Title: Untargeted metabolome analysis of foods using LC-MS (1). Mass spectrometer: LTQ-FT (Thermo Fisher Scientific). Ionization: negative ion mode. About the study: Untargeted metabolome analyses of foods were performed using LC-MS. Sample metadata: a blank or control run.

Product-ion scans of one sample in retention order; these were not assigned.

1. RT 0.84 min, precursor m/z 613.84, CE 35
257.10 100
302.42 31

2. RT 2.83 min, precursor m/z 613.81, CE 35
286.73 100

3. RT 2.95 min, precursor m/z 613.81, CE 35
343.71 100

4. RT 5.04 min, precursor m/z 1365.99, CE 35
865.48 100
1254.48 34
1275.03 47
1276.02 64
1366.00 60

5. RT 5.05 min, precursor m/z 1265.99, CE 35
905.95 32
1100.09 35
1105.99 91
1175.19 100
1197.13 43
1232.05 20
1242.07 56

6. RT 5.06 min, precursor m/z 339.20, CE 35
146.89 4
182.70 2
183.99 3
190.82 20
192.89 16
248.77 11
249.91 5
264.94 3
292.92 12
294.82 100
295.84 15
308.80 3
320.86 16
321.82 13
338.81 2

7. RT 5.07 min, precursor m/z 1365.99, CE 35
1205.88 67
1220.61 100

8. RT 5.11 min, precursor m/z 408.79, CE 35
334.80 6
364.76 100

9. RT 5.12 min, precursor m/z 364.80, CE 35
320.84 10
334.85 100
352.83 19

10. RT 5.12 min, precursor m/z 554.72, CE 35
364.96 5
408.88 28
463.72 4
464.83 6
479.93 25
480.72 100
492.70 6
497.93 10
498.71 14
508.79 3
509.96 2
510.76 7

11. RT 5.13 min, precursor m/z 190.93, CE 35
146.82 100

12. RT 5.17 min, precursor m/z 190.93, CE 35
146.82 100

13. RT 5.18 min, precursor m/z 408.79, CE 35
318.89 6
334.88 7
362.90 10
364.92 100
390.96 5

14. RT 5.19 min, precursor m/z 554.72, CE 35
378.86 44
399.06 13
409.08 14
435.66 16
436.68 6
447.95 17
464.14 14
464.92 29
474.75 10
478.77 9
480.69 100
492.89 31
498.53 23
508.82 81
509.84 54
510.88 52
523.29 34
525.93 17
532.60 29
535.98 12

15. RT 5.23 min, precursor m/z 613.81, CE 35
336.95 12
449.75 29
467.89 15
495.20 9
507.78 9
523.57 100
529.82 9
539.97 14
549.93 8
567.80 19
569.94 17
590.77 43
593.37 10
595.95 10

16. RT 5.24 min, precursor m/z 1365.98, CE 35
743.64 100
1206.19 54
1259.10 88

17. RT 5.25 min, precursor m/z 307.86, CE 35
219.89 5
235.77 9
260.90 4
261.98 6
263.00 6
263.82 100

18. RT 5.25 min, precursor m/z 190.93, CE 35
146.86 100

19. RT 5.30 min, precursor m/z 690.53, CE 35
541.62 46
555.19 20
583.91 37
587.78 12
599.81 100
615.59 14
643.87 65
675.39 77

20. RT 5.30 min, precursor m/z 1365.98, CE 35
1319.17 100

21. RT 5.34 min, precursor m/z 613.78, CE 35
307.83 8
467.81 14
479.98 49
521.82 20
523.81 68
567.61 7
569.84 89
581.50 51
590.25 25
591.17 100
595.73 63

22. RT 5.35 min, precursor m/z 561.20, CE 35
426.06 34
426.93 16
427.94 20
446.83 12
455.59 42
470.45 18
471.48 7
473.56 14
498.94 21
502.78 24
514.71 36
516.34 100
517.45 25
521.63 37
524.68 19
537.82 68

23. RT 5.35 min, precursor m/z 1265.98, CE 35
1105.95 100

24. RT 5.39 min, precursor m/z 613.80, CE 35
315.38 13
411.28 9
423.92 13
467.61 34
522.16 22
524.02 6
525.86 22
556.60 20
558.86 9
566.79 25
567.73 100
569.66 32
570.36 52
581.03 35
581.86 24
584.71 5
590.54 40
591.31 65

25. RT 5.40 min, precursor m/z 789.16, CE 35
608.01 27
642.76 55
655.73 42
698.93 23
721.24 38
742.28 100
742.89 34
758.14 27
762.49 23
766.40 32

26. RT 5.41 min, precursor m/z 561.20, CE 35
326.88 42
413.07 7
468.56 17
470.93 55
500.93 13
515.85 35
516.90 24
517.85 10
522.03 12
525.51 17
537.80 100
538.45 18
543.10 61
551.71 14

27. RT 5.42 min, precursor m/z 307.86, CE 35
145.50 2
177.01 7
235.98 2
261.08 5
263.75 100
289.68 2

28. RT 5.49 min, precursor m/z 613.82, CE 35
308.15 40
461.76 41
467.90 21
539.71 100
555.37 73
561.14 22
567.68 20
569.79 23
570.59 58
581.18 91
583.11 20
595.86 45
604.45 17

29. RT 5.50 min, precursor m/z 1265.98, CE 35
1005.92 7
1105.87 100
1114.64 5
1219.38 10

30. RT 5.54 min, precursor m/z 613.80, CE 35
483.54 10
502.26 13
523.79 100
540.71 65
552.82 36
563.46 46
567.87 12
570.02 62
591.53 65
596.97 24
604.64 14

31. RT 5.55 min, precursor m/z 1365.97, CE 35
705.55 100

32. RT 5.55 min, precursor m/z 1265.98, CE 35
1105.84 100
1175.02 18
1219.61 13

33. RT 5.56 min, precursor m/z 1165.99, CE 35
1005.91 100
1133.36 6

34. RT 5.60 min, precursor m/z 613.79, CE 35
451.81 10
467.99 22
500.94 44
523.08 10
523.88 9
525.19 68
528.08 40
545.81 18
567.77 100
569.94 9
581.70 21
587.77 52
590.37 38
595.34 13
604.61 34
605.80 10

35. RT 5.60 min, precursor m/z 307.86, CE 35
215.32 2
217.79 4
220.03 3
263.90 100
289.96 4

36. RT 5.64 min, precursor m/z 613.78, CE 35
306.04 12
453.95 14
523.55 75
539.88 17
567.29 12
567.89 11
569.61 25
573.80 23
590.13 100
591.56 78

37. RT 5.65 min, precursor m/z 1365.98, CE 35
1205.96 100

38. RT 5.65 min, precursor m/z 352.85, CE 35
146.95 3
190.99 5
218.87 6
262.80 100
265.08 20
306.92 10
308.29 5
309.05 7
334.93 6

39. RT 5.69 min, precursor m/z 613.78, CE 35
468.03 31
546.04 27
548.57 21
551.86 13
567.03 18
567.97 100
577.86 16
583.46 23
590.22 75
590.83 30
599.97 29
614.01 26

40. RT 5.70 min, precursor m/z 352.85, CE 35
190.85 3
216.88 2
218.80 3
262.90 100
264.96 8
306.97 14
309.04 5
